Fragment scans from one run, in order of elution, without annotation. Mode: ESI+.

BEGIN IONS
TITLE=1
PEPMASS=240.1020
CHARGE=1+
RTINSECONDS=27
69.9982 1
84.9598 3
181.0468 3
181.0705 2
240.1020 100
END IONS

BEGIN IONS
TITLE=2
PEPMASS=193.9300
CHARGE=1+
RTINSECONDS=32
58.0656 30
135.0441 100
164.9852 4
170.9141 26
188.9245 46
193.9301 38
END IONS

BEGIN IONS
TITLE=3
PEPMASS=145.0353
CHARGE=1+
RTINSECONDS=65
84.9597 12
97.0077 7
104.0086 5
121.9662 11
122.0193 100
END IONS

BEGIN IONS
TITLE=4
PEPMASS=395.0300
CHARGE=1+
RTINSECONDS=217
50.9345 4
61.9947 5
349.0284 11
355.0393 6
367.0399 100
385.0488 69
395.0349 7
END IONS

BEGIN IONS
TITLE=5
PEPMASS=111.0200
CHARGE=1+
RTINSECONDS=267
70.9421 26
70.9582 12
77.9991 7
78.9992 5
87.0042 30
88.0043 100
88.9524 8
89.0020 27
97.0096 32
98.0073 10
END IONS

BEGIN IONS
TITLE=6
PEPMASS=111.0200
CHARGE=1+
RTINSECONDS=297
70.9421 22
70.9581 8
77.9989 9
78.9990 4
87.0041 32
88.0043 100
88.9524 6
89.0020 24
97.0096 32
98.0073 9
END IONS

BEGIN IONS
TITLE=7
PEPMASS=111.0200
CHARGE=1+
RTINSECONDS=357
70.9421 12
70.9581 4
77.9990 8
78.9991 4
87.0042 31
88.0043 100
88.9524 4
89.0020 27
97.0096 34
98.0072 8
END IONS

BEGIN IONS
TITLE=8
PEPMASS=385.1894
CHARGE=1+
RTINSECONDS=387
56.9654 3
265.1471 22
283.1579 100
284.1622 4
301.1674 21
339.1850 12
END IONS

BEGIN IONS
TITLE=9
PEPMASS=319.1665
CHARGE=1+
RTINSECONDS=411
52.9269 5
54.9714 5
129.9641 5
319.1672 100
END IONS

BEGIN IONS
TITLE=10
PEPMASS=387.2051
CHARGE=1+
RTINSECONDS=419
78.0771 3
102.1244 4
149.0121 5
267.1623 19
285.1736 100
286.1768 4
303.1845 41
341.1993 13
387.2058 4
END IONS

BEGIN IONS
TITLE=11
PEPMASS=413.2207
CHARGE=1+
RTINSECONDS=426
293.1784 62
294.1815 6
311.1890 100
312.1922 10
334.2045 7
367.2152 10
END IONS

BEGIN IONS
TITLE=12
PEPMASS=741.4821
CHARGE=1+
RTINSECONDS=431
293.1788 65
294.1836 3
311.1890 100
312.1916 8
329.1996 4
334.2068 3
367.2158 48
413.2187 16
END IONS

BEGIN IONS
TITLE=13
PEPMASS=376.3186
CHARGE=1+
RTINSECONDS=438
58.0812 1
87.0276 2
104.0273 2
335.1681 3
376.3189 100
END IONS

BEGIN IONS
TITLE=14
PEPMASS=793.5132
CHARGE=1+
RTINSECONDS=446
62.9758 4
101.9609 6
120.9828 4
244.8096 5
306.0312 5
319.1944 100
320.1978 7
337.2047 66
393.2319 47
628.1634 5
723.1921 6
END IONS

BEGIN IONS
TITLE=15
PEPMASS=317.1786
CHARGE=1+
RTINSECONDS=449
56.9653 5
71.9524 1
110.9750 1
115.9640 2
117.9593 3
128.8317 1
128.9861 1
279.1269 1
317.1786 100
END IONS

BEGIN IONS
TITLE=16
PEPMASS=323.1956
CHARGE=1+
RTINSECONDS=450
52.0693 3
116.0375 3
137.0579 5
280.1228 5
281.1190 18
300.1490 17
301.1467 35
318.1597 6
319.1565 20
323.1956 100
END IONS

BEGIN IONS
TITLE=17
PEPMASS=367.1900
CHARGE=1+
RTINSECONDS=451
116.9719 39
116.9845 23
131.0002 14
143.0001 12
145.0159 19
158.9951 35
170.9950 18
173.0108 59
174.9900 53
177.0058 28
181.0522 17
185.0105 16
187.0261 17
189.0056 57
203.0211 14
285.1355 28
303.1461 100
321.1570 53
END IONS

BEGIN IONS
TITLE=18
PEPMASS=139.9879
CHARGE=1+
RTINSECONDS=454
57.9353 18
74.0967 3
98.9613 11
116.9719 100
139.9879 5
END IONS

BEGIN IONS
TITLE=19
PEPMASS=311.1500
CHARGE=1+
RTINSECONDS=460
116.9844 8
131.0002 36
140.9847 11
143.0003 23
145.0158 10
153.0208 11
157.0160 17
167.0367 13
170.9951 27
174.9901 55
181.0520 16
185.0108 51
189.0057 100
195.0677 10
199.0264 25
203.0213 43
209.0836 8
309.1362 10
END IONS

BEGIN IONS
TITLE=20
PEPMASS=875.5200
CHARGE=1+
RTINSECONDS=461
131.0004 21
143.0000 23
157.0162 19
167.0373 17
170.9953 30
174.9899 51
181.0524 20
185.0109 76
189.0058 100
199.0266 54
203.0208 39
217.0378 20
296.9924 19
309.1362 15
310.1433 15
311.1517 56
325.0255 17
367.0722 16
END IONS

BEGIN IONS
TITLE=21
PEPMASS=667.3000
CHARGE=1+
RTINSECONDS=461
131.0004 19
157.0163 12
167.0361 8
170.9951 31
174.9902 52
181.0525 16
185.0109 55
189.0057 100
195.0681 13
199.0267 48
203.0219 48
213.0414 8
217.0376 12
294.9775 8
309.1361 13
311.1513 39
312.1602 12
325.0244 8
END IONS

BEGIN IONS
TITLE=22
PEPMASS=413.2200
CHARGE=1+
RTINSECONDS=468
131.0004 28
166.9852 24
171.0315 20
181.0523 30
189.0053 23
195.0683 23
203.0215 24
205.0009 19
209.0838 23
217.0374 20
223.0991 21
231.0164 53
241.0370 25
245.0321 100
259.0474 66
273.0631 29
287.0781 23
413.2209 93
END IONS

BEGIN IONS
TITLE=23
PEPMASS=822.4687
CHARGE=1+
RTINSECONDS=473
62.9822 7
88.9975 24
162.9071 9
327.2272 100
328.2309 7
430.1751 18
444.1536 7
822.4672 9
END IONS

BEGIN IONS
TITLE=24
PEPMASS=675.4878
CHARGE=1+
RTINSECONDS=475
57.0308 6
101.0370 6
124.0060 7
186.9032 6
213.1655 7
316.3136 7
319.1943 100
321.2098 49
337.2042 73
339.2203 65
510.6548 7
END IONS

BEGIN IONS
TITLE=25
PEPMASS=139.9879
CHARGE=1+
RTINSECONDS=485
57.9353 17
74.0967 4
98.9613 11
116.9719 100
139.9879 5
END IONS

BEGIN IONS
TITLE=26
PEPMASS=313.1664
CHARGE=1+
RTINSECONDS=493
116.9848 42
131.0003 32
143.0001 36
145.0160 14
157.0159 15
158.9953 14
167.0367 11
170.9955 11
173.0109 41
174.9901 100
177.0065 19
185.0104 14
189.0060 92
203.0213 10
209.0835 13
218.8693 14
220.8851 9
231.2076 9
END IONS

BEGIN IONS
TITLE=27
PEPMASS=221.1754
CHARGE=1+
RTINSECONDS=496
69.9888 6
81.0187 37
89.0569 6
94.0263 12
113.9641 14
138.9591 37
156.9697 100
162.1019 9
END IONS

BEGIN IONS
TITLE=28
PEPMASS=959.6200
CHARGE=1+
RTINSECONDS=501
131.0005 26
157.0159 16
167.0370 16
170.9953 24
171.0315 15
174.9905 50
181.0530 20
185.0109 72
189.0059 100
195.0682 17
199.0269 53
203.0214 57
213.0421 19
311.0090 20
325.0244 20
337.1673 21
339.0415 17
339.1835 51
END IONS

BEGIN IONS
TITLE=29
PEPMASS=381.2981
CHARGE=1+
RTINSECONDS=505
57.0698 4
76.0482 6
89.9486 5
176.9857 9
185.0114 9
187.0060 7
189.0058 23
191.0018 12
200.2355 5
203.0214 7
205.0168 18
290.8598 6
341.1803 9
381.2956 100
END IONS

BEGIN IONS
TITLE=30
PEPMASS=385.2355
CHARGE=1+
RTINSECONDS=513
85.9185 4
86.0968 4
115.9643 6
184.0732 27
264.2687 20
380.9480 5
385.2355 100
END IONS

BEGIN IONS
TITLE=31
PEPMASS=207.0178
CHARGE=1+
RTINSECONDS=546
115.9642 100
116.9727 4
133.9748 18
156.9907 5
165.1140 3
165.9910 7
184.0019 10
END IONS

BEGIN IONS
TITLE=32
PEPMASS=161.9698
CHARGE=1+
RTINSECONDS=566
111.9689 100
122.0839 73
134.0719 67
END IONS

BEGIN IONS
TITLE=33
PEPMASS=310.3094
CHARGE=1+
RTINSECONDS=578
107.0379 4
142.9554 16
160.9661 8
244.9813 8
245.9839 5
246.9771 45
264.9879 18
296.2444 4
298.7645 4
307.2242 4
310.3093 100
END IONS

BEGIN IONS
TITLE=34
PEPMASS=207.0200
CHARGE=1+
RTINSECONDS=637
115.9641 100
116.9719 4
133.9747 24
156.9905 4
165.9911 6
184.0018 12
END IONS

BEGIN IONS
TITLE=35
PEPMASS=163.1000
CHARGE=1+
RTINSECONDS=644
96.9779 4
122.0712 6
163.0978 100
END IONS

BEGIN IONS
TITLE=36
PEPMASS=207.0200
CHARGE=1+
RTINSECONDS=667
115.9641 100
133.9746 22
156.9903 4
165.9906 7
184.0013 10
END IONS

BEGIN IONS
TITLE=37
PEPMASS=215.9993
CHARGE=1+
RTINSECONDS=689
59.0786 5
87.9772 100
173.9886 57
188.9726 7
END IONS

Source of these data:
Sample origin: Mus musculus
Acquired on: Q Exactive
Preparation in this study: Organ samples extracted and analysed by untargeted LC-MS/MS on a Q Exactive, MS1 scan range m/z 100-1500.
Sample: material: trachea; sex: female
Dataset: ABX 3D Mouse Plates 22-28
Keywords: 3DMouse
